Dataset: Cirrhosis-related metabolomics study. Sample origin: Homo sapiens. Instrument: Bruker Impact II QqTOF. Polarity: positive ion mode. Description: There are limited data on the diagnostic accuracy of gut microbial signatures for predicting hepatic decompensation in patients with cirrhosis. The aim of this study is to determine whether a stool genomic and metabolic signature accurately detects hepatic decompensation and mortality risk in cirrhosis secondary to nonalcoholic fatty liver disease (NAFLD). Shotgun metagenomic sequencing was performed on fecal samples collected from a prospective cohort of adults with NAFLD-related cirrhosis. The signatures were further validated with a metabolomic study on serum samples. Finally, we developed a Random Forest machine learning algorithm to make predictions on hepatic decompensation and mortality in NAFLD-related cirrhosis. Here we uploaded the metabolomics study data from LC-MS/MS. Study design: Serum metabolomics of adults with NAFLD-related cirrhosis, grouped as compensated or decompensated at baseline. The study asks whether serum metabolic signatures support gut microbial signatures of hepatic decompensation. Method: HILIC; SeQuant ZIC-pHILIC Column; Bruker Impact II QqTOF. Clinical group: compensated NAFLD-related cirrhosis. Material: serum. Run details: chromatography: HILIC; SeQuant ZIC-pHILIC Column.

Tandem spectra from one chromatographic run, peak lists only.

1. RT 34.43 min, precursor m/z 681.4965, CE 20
peak_list <- data.frame(mass_to_charge = c(665.475, 664.466, 663.466, 608.403, 607.407),
  y = c(200, 414, 999, 93, 194))

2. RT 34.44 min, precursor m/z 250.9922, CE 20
peak_list <- data.frame(mass_to_charge = c(250.995, 241.995, 223.983, 196.972),
  y = c(533, 715, 999, 545))

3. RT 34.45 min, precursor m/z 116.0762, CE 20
peak_list <- data.frame(mass_to_charge = c(72.085, 70.068),
  y = c(999, 807))

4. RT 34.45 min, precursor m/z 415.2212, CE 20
peak_list <- data.frame(mass_to_charge = c(119.090),
  y = c(999))

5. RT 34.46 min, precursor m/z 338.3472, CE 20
peak_list <- data.frame(mass_to_charge = c(338.349, 90.059),
  y = c(999, 615))

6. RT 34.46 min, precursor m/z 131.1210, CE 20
peak_list <- data.frame(mass_to_charge = c(86.100),
  y = c(999))

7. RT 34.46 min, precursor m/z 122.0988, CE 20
peak_list <- data.frame(mass_to_charge = c(122.102),
  y = c(999))

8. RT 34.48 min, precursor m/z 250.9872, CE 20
peak_list <- data.frame(mass_to_charge = c(241.994, 223.983, 196.971),
  y = c(999, 711, 524))

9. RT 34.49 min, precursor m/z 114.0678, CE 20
peak_list <- data.frame(mass_to_charge = c(114.071, 70.068),
  y = c(906, 999))

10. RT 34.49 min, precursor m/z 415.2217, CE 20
peak_list <- data.frame(mass_to_charge = c(119.090),
  y = c(999))

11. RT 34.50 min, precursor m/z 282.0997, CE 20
peak_list <- data.frame(mass_to_charge = c(73.032),
  y = c(999))

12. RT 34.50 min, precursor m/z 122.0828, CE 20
peak_list <- data.frame(mass_to_charge = c(105.073),
  y = c(999))

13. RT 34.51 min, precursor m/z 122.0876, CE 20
peak_list <- data.frame(mass_to_charge = c(79.058),
  y = c(999))

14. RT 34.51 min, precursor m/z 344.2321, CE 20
peak_list <- data.frame(mass_to_charge = c(161.065),
  y = c(999))

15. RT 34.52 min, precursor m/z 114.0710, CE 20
peak_list <- data.frame(mass_to_charge = c(114.071, 70.069),
  y = c(977, 999))

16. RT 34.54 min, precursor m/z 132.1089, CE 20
peak_list <- data.frame(mass_to_charge = c(86.101),
  y = c(999))

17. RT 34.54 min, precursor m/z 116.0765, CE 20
peak_list <- data.frame(mass_to_charge = c(114.072, 72.084, 70.068),
  y = c(241, 999, 334))

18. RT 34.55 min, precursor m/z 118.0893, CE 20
peak_list <- data.frame(mass_to_charge = c(72.085),
  y = c(999))

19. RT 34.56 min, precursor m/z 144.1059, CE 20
peak_list <- data.frame(mass_to_charge = c(98.101),
  y = c(999))

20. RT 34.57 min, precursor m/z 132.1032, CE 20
peak_list <- data.frame(mass_to_charge = c(86.100),
  y = c(999))

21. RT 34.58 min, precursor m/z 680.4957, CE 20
peak_list <- data.frame(mass_to_charge = c(665.472, 664.472, 663.466, 607.400),
  y = c(109, 382, 999, 184))

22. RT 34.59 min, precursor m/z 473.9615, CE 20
peak_list <- data.frame(mass_to_charge = c(473.967, 464.968),
  y = c(959, 999))

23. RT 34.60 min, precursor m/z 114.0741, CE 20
peak_list <- data.frame(mass_to_charge = c(114.070, 70.068),
  y = c(999, 821))

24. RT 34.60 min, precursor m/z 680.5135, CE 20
peak_list <- data.frame(mass_to_charge = c(665.475, 664.471, 663.464, 608.404, 607.400),
  y = c(134, 541, 999, 146, 191))

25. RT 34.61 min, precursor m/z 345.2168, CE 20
peak_list <- data.frame(mass_to_charge = c(345.213),
  y = c(999))

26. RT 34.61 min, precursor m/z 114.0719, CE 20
peak_list <- data.frame(mass_to_charge = c(114.071, 70.070),
  y = c(999, 759))

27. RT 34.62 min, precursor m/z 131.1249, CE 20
peak_list <- data.frame(mass_to_charge = c(131.123, 89.075, 86.101),
  y = c(312, 274, 999))

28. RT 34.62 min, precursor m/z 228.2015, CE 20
peak_list <- data.frame(mass_to_charge = c(109.106, 95.091, 81.074),
  y = c(410, 999, 446))

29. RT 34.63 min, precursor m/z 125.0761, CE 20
peak_list <- data.frame(mass_to_charge = c(125.077),
  y = c(999))

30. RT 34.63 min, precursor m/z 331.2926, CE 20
peak_list <- data.frame(mass_to_charge = c(149.029, 91.059),
  y = c(381, 999))

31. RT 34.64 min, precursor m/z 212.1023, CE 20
peak_list <- data.frame(mass_to_charge = c(212.103, 89.065),
  y = c(999, 566))

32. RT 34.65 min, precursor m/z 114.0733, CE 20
peak_list <- data.frame(mass_to_charge = c(114.071, 70.069),
  y = c(999, 697))

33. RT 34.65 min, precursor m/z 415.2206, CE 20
peak_list <- data.frame(mass_to_charge = c(135.085, 119.090),
  y = c(260, 999))

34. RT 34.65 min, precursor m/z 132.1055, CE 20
peak_list <- data.frame(mass_to_charge = c(86.100),
  y = c(999))

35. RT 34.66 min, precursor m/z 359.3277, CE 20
peak_list <- data.frame(mass_to_charge = c(163.081),
  y = c(999))

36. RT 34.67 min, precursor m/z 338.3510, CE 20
peak_list <- data.frame(mass_to_charge = c(338.350, 90.059),
  y = c(999, 649))

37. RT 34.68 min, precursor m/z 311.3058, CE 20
peak_list <- data.frame(mass_to_charge = c(149.029, 91.058),
  y = c(316, 999))

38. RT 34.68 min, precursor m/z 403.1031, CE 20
peak_list <- data.frame(mass_to_charge = c(403.101),
  y = c(999))

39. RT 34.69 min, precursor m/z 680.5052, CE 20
peak_list <- data.frame(mass_to_charge = c(665.470, 664.470, 663.465, 608.408, 607.401),
  y = c(115, 513, 999, 93, 202))

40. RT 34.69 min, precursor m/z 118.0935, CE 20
peak_list <- data.frame(mass_to_charge = c(72.084),
  y = c(999))

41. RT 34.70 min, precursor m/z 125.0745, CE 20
peak_list <- data.frame(mass_to_charge = c(125.076, 84.048),
  y = c(999, 555))

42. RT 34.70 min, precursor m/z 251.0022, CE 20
peak_list <- data.frame(mass_to_charge = c(241.994, 223.983, 196.971),
  y = c(762, 999, 419))

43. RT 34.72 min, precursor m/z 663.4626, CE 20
peak_list <- data.frame(mass_to_charge = c(663.463, 607.407),
  y = c(999, 884))

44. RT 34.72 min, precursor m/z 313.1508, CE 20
peak_list <- data.frame(mass_to_charge = c(95.090, 91.058),
  y = c(229, 999))

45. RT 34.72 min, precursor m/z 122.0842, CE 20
peak_list <- data.frame(mass_to_charge = c(122.101),
  y = c(999))

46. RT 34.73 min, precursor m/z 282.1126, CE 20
peak_list <- data.frame(mass_to_charge = c(73.032),
  y = c(999))

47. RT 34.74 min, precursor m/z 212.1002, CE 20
peak_list <- data.frame(mass_to_charge = c(212.102),
  y = c(999))

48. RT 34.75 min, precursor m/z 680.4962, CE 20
peak_list <- data.frame(mass_to_charge = c(665.471, 664.471, 663.465, 608.405, 607.399),
  y = c(122, 468, 999, 89, 220))

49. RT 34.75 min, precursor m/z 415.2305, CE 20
peak_list <- data.frame(mass_to_charge = c(135.088, 119.090),
  y = c(262, 999))

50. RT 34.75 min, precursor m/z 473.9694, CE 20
peak_list <- data.frame(mass_to_charge = c(473.966),
  y = c(999))

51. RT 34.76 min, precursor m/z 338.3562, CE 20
peak_list <- data.frame(mass_to_charge = c(90.059, 83.090),
  y = c(999, 884))

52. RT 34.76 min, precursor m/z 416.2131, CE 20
peak_list <- data.frame(mass_to_charge = c(119.091),
  y = c(999))

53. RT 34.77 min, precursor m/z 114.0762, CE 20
peak_list <- data.frame(mass_to_charge = c(70.069),
  y = c(999))

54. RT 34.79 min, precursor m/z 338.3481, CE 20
peak_list <- data.frame(mass_to_charge = c(338.348, 90.059),
  y = c(999, 781))

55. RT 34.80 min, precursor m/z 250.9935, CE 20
peak_list <- data.frame(mass_to_charge = c(250.995, 241.994, 223.983, 196.971),
  y = c(582, 697, 999, 435))

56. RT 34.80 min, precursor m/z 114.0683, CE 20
peak_list <- data.frame(mass_to_charge = c(114.071, 70.069),
  y = c(999, 980))

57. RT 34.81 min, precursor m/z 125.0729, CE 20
peak_list <- data.frame(mass_to_charge = c(125.076, 84.048),
  y = c(999, 819))

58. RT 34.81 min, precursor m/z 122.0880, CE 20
peak_list <- data.frame(mass_to_charge = c(122.102),
  y = c(999))

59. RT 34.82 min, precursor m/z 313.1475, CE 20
peak_list <- data.frame(mass_to_charge = c(311.211, 297.288, 149.030, 95.090, 91.058),
  y = c(225, 177, 229, 194, 999))

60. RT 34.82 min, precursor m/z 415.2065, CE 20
peak_list <- data.frame(mass_to_charge = c(119.091),
  y = c(999))
